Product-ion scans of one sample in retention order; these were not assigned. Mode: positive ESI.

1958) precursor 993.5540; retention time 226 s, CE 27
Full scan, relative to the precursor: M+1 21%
507.2682 : 60,
508.2716 : 100,
509.2744 : 61

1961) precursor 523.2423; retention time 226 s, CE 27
86.0960 : 2,
104.1065 : 22,
105.1098 : 5,
184.0723 : 100,
185.0755 : 23,
340.2906 : 1,
505.3452 : 8,
523.2426 : 4

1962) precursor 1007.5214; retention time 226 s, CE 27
86.0960 : 3,
104.1064 : 24,
105.1098 : 2,
124.9991 : 2,
184.0721 : 100,
185.0755 : 10,
504.3416 : 7,
505.3450 : 6,
522.3521 : 22,
523.2422 : 38,
523.3553 : 20

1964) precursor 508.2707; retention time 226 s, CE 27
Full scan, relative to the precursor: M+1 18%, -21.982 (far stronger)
336.3235 : 1,
508.2716 : 100

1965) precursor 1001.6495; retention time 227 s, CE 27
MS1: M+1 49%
86.0960 : 2,
104.1064 : 23,
124.9990 : 1,
184.0720 : 100,
504.3411 : 12,
522.3516 : 49

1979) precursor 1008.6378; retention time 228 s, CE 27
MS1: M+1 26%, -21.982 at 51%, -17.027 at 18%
86.0960 : 3,
104.1064 : 22,
105.1097 : 4,
124.9990 : 2,
184.0720 : 100,
185.0755 : 17,
186.0764 : 5,
339.2863 : 1,
463.2162 : 1,
504.3412 : 4,
505.3449 : 6,
506.3478 : 3,
522.3517 : 12,
523.2420 : 72,
523.3552 : 18,
524.2449 : 71,
524.3575 : 11

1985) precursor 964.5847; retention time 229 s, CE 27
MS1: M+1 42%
155.0093 : 1,
265.2505 : 2,
308.2923 : 3,
339.2868 : 100,
419.2525 : 2,
462.2947 : 4,
480.3054 : 3

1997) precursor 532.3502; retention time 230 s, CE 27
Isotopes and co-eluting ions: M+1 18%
85.0643 : 5,
91.0537 : 3,
111.0798 : 6,
127.0745 : 3,
133.1003 : 100,
134.1037 : 55,
135.1070 : 12,
146.9807 : 3,
147.0794 : 3,
149.0951 : 20,
150.0984 : 11,
151.1019 : 3,
153.0900 : 9,
154.0933 : 6,
171.1004 : 21,
172.1038 : 12,
173.1053 : 4,
189.1108 : 17,
190.1142 : 11,
191.1155 : 5,
473.2601 : 3,
487.2915 : 4

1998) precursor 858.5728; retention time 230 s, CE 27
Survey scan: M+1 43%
87.0436 : 3,
89.0592 : 6,
99.0435 : 2,
111.0434 : 2,
133.0852 : 5,
155.0693 : 2,
177.1111 : 1,
255.2300 : 100

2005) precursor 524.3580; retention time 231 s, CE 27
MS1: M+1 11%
86.0960 : 3,
87.0993 : 1,
104.1064 : 23,
105.1098 : 8,
124.9990 : 1,
184.0721 : 100,
185.0756 : 39,
186.0764 : 27,
339.2871 : 7,
341.2937 : 1,
463.2174 : 1,
506.3477 : 8,
524.3581 : 12

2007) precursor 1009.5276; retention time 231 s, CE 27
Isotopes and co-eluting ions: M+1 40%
86.0960 : 3,
104.1064 : 16,
105.1096 : 4,
124.9991 : 2,
184.0721 : 75,
185.0757 : 20,
186.0765 : 10,
340.2899 : 2,
463.2171 : 2,
464.2195 : 2,
504.3415 : 2,
505.3434 : 4,
506.3489 : 4,
507.3516 : 1,
522.3525 : 5,
523.2422 : 51,
523.3558 : 12,
524.1984 : 1,
524.2446 : 77,
524.3570 : 11,
525.2432 : 100,
525.3596 : 5

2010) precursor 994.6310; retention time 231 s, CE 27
86.0960 : 2,
104.1064 : 2,
124.9991 : 1,
184.0721 : 100,
492.3419 : 4,
507.2683 : 38,
508.2717 : 84,
509.2746 : 81,
510.2776 : 37,
510.3489 : 12

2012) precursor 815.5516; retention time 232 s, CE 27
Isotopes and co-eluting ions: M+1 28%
87.0432 : 3,
89.0592 : 7,
99.0433 : 2,
111.0431 : 3,
131.0693 : 1,
133.0852 : 8,
133.1003 : 1,
155.0690 : 2,
255.2300 : 100,
256.2333 : 61,
330.2982 : 3,
331.3011 : 2,
507.2683 : 7

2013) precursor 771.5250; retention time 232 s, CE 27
87.0433 : 2,
89.0592 : 7,
90.0624 : 1,
99.0433 : 3,
111.0432 : 3,
133.0851 : 6,
155.0694 : 3,
177.1105 : 1,
255.2300 : 100,
256.2334 : 64,
286.3085 : 3,
287.3123 : 1,
407.8387 : 1

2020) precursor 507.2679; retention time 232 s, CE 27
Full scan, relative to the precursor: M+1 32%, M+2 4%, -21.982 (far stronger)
359.1805 : 1,
507.2684 : 100

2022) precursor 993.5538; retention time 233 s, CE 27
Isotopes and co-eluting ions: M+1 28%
507.2683 : 61,
508.2717 : 100,
509.2745 : 58

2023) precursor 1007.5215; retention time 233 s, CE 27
86.0960 : 3,
104.1064 : 17,
105.1097 : 2,
124.9990 : 2,
184.0721 : 100,
185.0756 : 10,
504.3416 : 5,
505.3448 : 5,
522.3521 : 19,
523.2421 : 90,
523.3552 : 17

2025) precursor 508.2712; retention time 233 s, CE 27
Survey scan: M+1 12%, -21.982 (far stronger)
508.1833 : 1,
508.2009 : 1,
508.2715 : 100,
508.3605 : 1

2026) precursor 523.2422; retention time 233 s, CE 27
86.0960 : 2,
104.1065 : 17,
105.1098 : 4,
184.0722 : 100,
185.0755 : 24,
505.3451 : 6,
523.2423 : 9

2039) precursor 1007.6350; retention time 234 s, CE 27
86.0960 : 2,
104.1064 : 10,
184.0721 : 59,
185.0756 : 6,
504.3415 : 3,
505.3448 : 3,
522.3521 : 10,
523.2421 : 100,
523.3550 : 9

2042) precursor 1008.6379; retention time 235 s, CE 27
86.0959 : 2,
104.1064 : 9,
105.1097 : 2,
124.9991 : 1,
184.0721 : 53,
185.0756 : 9,
186.0763 : 3,
339.2876 : 1,
463.2166 : 2,
504.3417 : 1,
505.3441 : 2,
506.3466 : 1,
522.3520 : 5,
523.2420 : 100,
523.3549 : 8,
524.2111 : 1,
524.2446 : 99,
524.3575 : 5

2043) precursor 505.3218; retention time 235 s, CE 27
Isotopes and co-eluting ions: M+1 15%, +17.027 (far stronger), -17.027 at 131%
85.0644 : 5,
111.0799 : 7,
112.0832 : 5,
127.0746 : 4,
133.1004 : 100,
134.1037 : 91,
135.1070 : 27,
136.1103 : 3,
149.0952 : 23,
150.0985 : 22,
151.1018 : 7,
153.0901 : 9,
154.0933 : 7,
171.1005 : 17,
172.1038 : 16,
173.1054 : 10,
174.1078 : 4,
189.1109 : 9,
190.1143 : 9,
191.1156 : 9,
192.1185 : 3,
376.1728 : 4

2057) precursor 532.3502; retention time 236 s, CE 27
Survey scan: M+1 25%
85.0643 : 4,
91.0537 : 3,
111.0798 : 6,
127.0747 : 4,
133.1003 : 100,
134.1037 : 56,
135.1069 : 11,
146.9807 : 3,
147.0792 : 3,
149.0951 : 20,
150.0984 : 11,
151.1020 : 2,
153.0900 : 7,
154.0933 : 4,
171.1004 : 21,
172.1037 : 13,
173.1049 : 4,
189.1108 : 15,
190.1142 : 11,
191.1154 : 4,
473.2606 : 3,
487.2929 : 4

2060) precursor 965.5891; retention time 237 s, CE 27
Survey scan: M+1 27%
95.0850 : 1,
135.1156 : 1,
155.0091 : 1,
216.0610 : 2,
265.2509 : 1,
308.2931 : 2,
309.2951 : 1,
339.2869 : 100,
340.2903 : 66,
419.2533 : 1,
462.2952 : 3,
463.2992 : 1,
480.3010 : 1,
480.3349 : 3,
481.3387 : 2

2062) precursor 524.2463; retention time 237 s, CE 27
86.0960 : 3,
104.1064 : 19,
105.1097 : 6,
167.9786 : 1,
184.0721 : 100,
185.0756 : 37,
186.0763 : 26,
339.2869 : 12,
463.2165 : 4,
506.3475 : 7,
524.2430 : 27

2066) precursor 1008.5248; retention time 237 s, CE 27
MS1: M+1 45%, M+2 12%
86.0959 : 2,
104.1064 : 8,
105.1098 : 2,
184.0720 : 55,
185.0755 : 10,
186.0764 : 3,
339.2871 : 2,
463.2173 : 2,
504.3415 : 2,
505.3450 : 2,
506.3481 : 1,
522.3511 : 5,
523.2419 : 100,
523.3550 : 9,
524.2444 : 96,
524.3560 : 5

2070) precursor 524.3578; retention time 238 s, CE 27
86.0960 : 3,
104.1064 : 19,
105.1097 : 6,
167.9786 : 1,
184.0721 : 100,
185.0756 : 39,
186.0764 : 25,
339.2869 : 10,
463.2166 : 3,
506.3475 : 7,
524.3576 : 10

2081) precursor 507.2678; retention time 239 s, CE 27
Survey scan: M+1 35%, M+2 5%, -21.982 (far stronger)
359.1807 : 1,
507.2685 : 100

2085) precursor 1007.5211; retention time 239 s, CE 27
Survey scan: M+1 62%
86.0960 : 1,
104.1064 : 7,
184.0720 : 46,
185.0755 : 5,
504.3413 : 2,
505.3441 : 2,
522.3517 : 7,
523.2419 : 100,
523.3547 : 6

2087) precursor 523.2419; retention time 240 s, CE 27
86.0960 : 2,
104.1064 : 15,
105.1097 : 3,
184.0721 : 100,
185.0755 : 24,
505.3449 : 6,
523.2422 : 16

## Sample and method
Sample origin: Helicoverpa armigera
Acquired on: Thermo Fusion Tribrid Orbitrap
Study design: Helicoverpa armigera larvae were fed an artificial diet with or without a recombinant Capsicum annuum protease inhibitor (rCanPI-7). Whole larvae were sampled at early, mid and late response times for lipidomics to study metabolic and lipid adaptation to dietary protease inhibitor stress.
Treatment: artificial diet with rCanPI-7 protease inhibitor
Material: whole larvae
Time: late response (48 h)
Medium: artificial diet
Method: positive mode
Study: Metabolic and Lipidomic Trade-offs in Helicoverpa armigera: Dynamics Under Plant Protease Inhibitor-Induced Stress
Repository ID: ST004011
